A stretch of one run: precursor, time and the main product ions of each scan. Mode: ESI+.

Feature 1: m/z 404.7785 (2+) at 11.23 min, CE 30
strong (>30%): 334.269
medium (5-30%): 349.275 334.770 331.263 261.221 247.207 203.154 179.144 95.085 81.070

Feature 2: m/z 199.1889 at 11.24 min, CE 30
strong (>30%): 199.189
weak (<5%): 100.076 82.945 80.948 74.097

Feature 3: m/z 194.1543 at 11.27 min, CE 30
strong (>30%): 194.154
weak (<5%): 135.044 129.073 104.071 98.060

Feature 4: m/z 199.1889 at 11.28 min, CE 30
strong (>30%): 199.189
weak (<5%): 82.945 80.948 74.097

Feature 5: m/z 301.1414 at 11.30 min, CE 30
strong (>30%): 301.142
weak (<5%): 219.054

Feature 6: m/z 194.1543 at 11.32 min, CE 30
strong (>30%): 194.154
weak (<5%): 135.044 129.073 104.071 98.060

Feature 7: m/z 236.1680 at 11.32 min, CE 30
strong (>30%): 236.168 219.047 104.071
medium (5-30%): 171.120 141.001 135.083 133.105

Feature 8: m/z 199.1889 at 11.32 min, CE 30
strong (>30%): 199.189
weak (<5%): 100.075 83.086 80.948 74.097

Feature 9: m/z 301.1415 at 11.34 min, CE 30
strong (>30%): 301.142

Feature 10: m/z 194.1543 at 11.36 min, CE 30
strong (>30%): 194.154
weak (<5%): 135.044 129.073 104.071 98.060

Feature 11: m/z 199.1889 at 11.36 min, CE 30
strong (>30%): 199.189
weak (<5%): 82.945 80.948 74.096

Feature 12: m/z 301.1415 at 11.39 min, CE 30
strong (>30%): 301.142
weak (<5%): 217.738

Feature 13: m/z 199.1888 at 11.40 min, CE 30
strong (>30%): 199.189
weak (<5%): 100.075 82.945 80.948 74.097

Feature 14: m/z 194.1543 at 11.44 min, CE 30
strong (>30%): 194.154
weak (<5%): 135.044 129.073 104.071 98.060

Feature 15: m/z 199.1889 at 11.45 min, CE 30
strong (>30%): 199.189
weak (<5%): 100.076 82.945 80.948 74.097

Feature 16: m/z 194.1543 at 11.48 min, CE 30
strong (>30%): 194.154
weak (<5%): 135.044 129.073 104.071 98.060

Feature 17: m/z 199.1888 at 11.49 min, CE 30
strong (>30%): 199.189
weak (<5%): 100.076 80.948 74.097

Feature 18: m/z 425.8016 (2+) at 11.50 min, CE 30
strong (>30%): 184.074
medium (5-30%): 667.531 425.802 387.290 331.264 86.096
weak (<5%): 125.000

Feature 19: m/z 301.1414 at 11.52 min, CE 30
strong (>30%): 301.142
weak (<5%): 245.078

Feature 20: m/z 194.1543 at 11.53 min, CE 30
strong (>30%): 194.154
weak (<5%): 135.044 129.073 104.071 98.060

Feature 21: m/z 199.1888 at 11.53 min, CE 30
strong (>30%): 199.189
weak (<5%): 100.076 83.085 82.945 80.948 74.097

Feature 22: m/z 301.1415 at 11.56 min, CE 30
strong (>30%): 301.142
weak (<5%): 301.291

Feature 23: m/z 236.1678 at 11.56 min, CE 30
strong (>30%): 236.168 219.048 104.071
medium (5-30%): 171.120 141.001 135.084 133.104

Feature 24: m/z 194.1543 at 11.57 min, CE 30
strong (>30%): 194.154
weak (<5%): 135.044 129.073 104.071 98.060

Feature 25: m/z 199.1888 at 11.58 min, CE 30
strong (>30%): 199.189
weak (<5%): 100.076 82.945 80.948 74.097

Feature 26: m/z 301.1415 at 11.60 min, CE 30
strong (>30%): 301.142
weak (<5%): 106.065

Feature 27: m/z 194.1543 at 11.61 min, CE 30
strong (>30%): 194.154
weak (<5%): 135.044 129.073 104.071 98.060

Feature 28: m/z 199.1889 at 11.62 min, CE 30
strong (>30%): 199.189
weak (<5%): 100.076 80.948 74.097

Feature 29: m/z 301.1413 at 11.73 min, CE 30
strong (>30%): 301.143
weak (<5%): 106.065

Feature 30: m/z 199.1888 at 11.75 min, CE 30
strong (>30%): 199.189
weak (<5%): 100.076 82.945 80.948 74.097

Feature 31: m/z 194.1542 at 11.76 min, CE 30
strong (>30%): 194.154
weak (<5%): 135.044 129.073 104.071 98.060

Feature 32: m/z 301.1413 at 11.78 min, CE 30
strong (>30%): 301.142
weak (<5%): 213.887

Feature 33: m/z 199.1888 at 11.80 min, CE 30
strong (>30%): 199.189
weak (<5%): 100.076 82.945 80.948 74.097

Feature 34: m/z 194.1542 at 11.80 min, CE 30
strong (>30%): 194.154
weak (<5%): 135.044 129.073 104.071 98.060

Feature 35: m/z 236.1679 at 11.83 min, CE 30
strong (>30%): 236.168 219.047 104.071
medium (5-30%): 171.120 141.001 135.083 133.105

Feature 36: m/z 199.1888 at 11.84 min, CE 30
strong (>30%): 199.189
weak (<5%): 82.945 80.948 74.096

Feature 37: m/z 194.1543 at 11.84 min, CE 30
strong (>30%): 194.154
weak (<5%): 135.044 129.073 104.071 98.060

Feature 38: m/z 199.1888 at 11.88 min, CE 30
strong (>30%): 199.189
weak (<5%): 100.076 82.945 80.948 74.097

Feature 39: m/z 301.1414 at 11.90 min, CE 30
strong (>30%): 301.142
weak (<5%): 106.065

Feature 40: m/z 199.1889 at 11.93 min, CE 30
strong (>30%): 199.189
weak (<5%): 82.945 80.948 74.097

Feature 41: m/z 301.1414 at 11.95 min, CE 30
strong (>30%): 301.142
weak (<5%): 106.065

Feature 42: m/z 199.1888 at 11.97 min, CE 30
strong (>30%): 199.189
weak (<5%): 100.076 80.948 74.097

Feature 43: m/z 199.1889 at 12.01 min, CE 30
strong (>30%): 199.189
weak (<5%): 83.086 80.948 74.097

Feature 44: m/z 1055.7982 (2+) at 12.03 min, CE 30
strong (>30%): 359.029 355.070 299.062 285.010 239.095 225.043 167.056 91.058 73.047
medium (5-30%): 300.063

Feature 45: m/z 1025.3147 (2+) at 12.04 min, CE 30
strong (>30%): 355.070 299.062 239.095 225.043 167.056 91.058
medium (5-30%): 359.029 295.103 240.096 73.047

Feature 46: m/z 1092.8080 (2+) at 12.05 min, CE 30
strong (>30%): 429.089 359.029 355.070 299.062 285.010 239.095 225.043 167.056 91.057 73.047

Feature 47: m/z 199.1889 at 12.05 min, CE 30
strong (>30%): 199.189
weak (<5%): 100.076 80.948 74.096

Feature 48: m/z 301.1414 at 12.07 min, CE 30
strong (>30%): 301.142

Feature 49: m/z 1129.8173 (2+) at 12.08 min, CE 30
strong (>30%): 359.029 355.070 299.062 285.010 239.095 225.043 167.056 91.057 73.047
medium (5-30%): 429.089

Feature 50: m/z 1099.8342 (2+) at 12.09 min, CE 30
strong (>30%): 355.070 299.062 239.095 225.043 167.056 91.058
medium (5-30%): 359.028 295.103 240.096 73.047

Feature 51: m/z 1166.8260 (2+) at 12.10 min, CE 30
strong (>30%): 359.028 355.070 299.062 285.010 239.095 225.043 167.055 91.057 73.047
medium (5-30%): 429.089

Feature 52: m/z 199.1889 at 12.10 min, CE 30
strong (>30%): 199.189
weak (<5%): 80.948 74.096

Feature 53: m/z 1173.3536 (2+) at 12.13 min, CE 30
strong (>30%): 355.070 299.062 239.095 225.043 167.056 91.058
medium (5-30%): 359.029 295.104 240.096 73.047

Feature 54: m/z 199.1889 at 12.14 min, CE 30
strong (>30%): 199.189
weak (<5%): 80.948 74.097

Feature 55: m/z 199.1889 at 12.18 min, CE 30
strong (>30%): 199.189
weak (<5%): 100.076 74.096

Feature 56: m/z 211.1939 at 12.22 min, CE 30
strong (>30%): 88.112

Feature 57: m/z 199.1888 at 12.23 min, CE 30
strong (>30%): 199.189
weak (<5%): 100.076 80.948 74.097

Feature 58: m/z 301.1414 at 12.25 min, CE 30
strong (>30%): 301.143
weak (<5%): 106.065

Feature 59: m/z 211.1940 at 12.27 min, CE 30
strong (>30%): 88.112

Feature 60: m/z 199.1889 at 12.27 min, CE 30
strong (>30%): 199.189
weak (<5%): 100.076 74.096

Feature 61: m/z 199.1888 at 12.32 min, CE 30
strong (>30%): 199.189
weak (<5%): 100.076 80.948 74.096

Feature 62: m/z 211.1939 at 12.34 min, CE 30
strong (>30%): 88.112

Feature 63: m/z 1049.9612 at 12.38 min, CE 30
strong (>30%): 1049.961
medium (5-30%): 681.618 637.627
weak (<5%): 217.965

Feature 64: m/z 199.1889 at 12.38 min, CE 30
strong (>30%): 199.189
weak (<5%): 100.076 80.948 74.096

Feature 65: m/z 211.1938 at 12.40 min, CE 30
strong (>30%): 88.112

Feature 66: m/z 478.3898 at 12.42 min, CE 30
strong (>30%): 88.112

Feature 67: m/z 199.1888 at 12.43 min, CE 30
strong (>30%): 199.189
weak (<5%): 82.945 80.948 74.097

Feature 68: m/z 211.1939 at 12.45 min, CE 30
strong (>30%): 88.112

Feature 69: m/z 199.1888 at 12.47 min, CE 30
strong (>30%): 199.189
weak (<5%): 82.945 80.948 74.096

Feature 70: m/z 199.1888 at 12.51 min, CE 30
strong (>30%): 199.189
weak (<5%): 100.076 82.945 80.948 74.096

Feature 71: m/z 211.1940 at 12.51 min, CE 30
strong (>30%): 88.112

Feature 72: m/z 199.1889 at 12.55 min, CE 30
strong (>30%): 199.189
weak (<5%): 82.945 80.948 74.097

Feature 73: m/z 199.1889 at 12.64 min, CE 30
strong (>30%): 199.189
weak (<5%): 82.945 80.948 74.096

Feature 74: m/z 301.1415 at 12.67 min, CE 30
strong (>30%): 301.142
weak (<5%): 216.854

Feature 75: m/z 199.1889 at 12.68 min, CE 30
strong (>30%): 199.189
weak (<5%): 82.945 80.948 74.097

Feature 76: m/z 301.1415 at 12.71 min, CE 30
strong (>30%): 301.143
weak (<5%): 164.921

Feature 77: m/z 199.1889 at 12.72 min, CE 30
strong (>30%): 199.189
weak (<5%): 74.097

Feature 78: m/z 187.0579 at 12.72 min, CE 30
strong (>30%): 187.060
weak (<5%): 169.050 107.069 106.065 94.061

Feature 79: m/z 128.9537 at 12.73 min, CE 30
strong (>30%): 128.954
weak (<5%): 112.112 112.099 111.092

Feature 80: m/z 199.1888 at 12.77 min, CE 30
strong (>30%): 199.189
weak (<5%): 100.076 74.097

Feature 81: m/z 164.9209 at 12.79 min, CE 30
strong (>30%): 164.920
medium (5-30%): 148.087 124.087 107.060 83.061

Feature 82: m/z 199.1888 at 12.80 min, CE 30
strong (>30%): 199.189
weak (<5%): 100.076 74.097

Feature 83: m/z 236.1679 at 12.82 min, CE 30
strong (>30%): 236.168 219.048 104.071
medium (5-30%): 171.120 141.000 133.104
weak (<5%): 219.086 90.977

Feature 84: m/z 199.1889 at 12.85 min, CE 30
strong (>30%): 199.189
weak (<5%): 74.097

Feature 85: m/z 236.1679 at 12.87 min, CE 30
strong (>30%): 236.168 219.048 104.071
medium (5-30%): 171.121 141.001 133.105 90.977
weak (<5%): 135.083 121.068

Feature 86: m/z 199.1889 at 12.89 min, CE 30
strong (>30%): 199.189
weak (<5%): 74.097

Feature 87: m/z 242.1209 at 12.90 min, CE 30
strong (>30%): 242.121
medium (5-30%): 106.065
weak (<5%): 219.107 214.089 196.079

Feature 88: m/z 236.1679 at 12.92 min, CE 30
strong (>30%): 236.168 219.048 104.071
medium (5-30%): 171.120 141.001 133.104
weak (<5%): 215.165 135.084 105.073

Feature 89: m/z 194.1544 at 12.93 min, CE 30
strong (>30%): 194.154
weak (<5%): 135.044 104.071 98.060

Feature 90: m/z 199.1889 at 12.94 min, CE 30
strong (>30%): 199.189
weak (<5%): 74.097

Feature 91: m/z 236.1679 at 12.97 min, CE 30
strong (>30%): 236.168 219.048 104.071
medium (5-30%): 171.120 141.001 133.104
weak (<5%): 135.084

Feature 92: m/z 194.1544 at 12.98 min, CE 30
strong (>30%): 194.154
weak (<5%): 135.044 129.073 104.071 98.060

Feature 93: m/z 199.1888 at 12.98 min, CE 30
strong (>30%): 199.189
weak (<5%): 100.076 84.960 74.097

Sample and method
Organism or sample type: Arabidopsis thaliana
Instrument: Thermo Q Exactive HF hybrid Orbitrap
Material: plant tissue
Method: lipidomics, CSH C18, positive mode
Title: Arabidopsis Nit1 knockout metabolomics
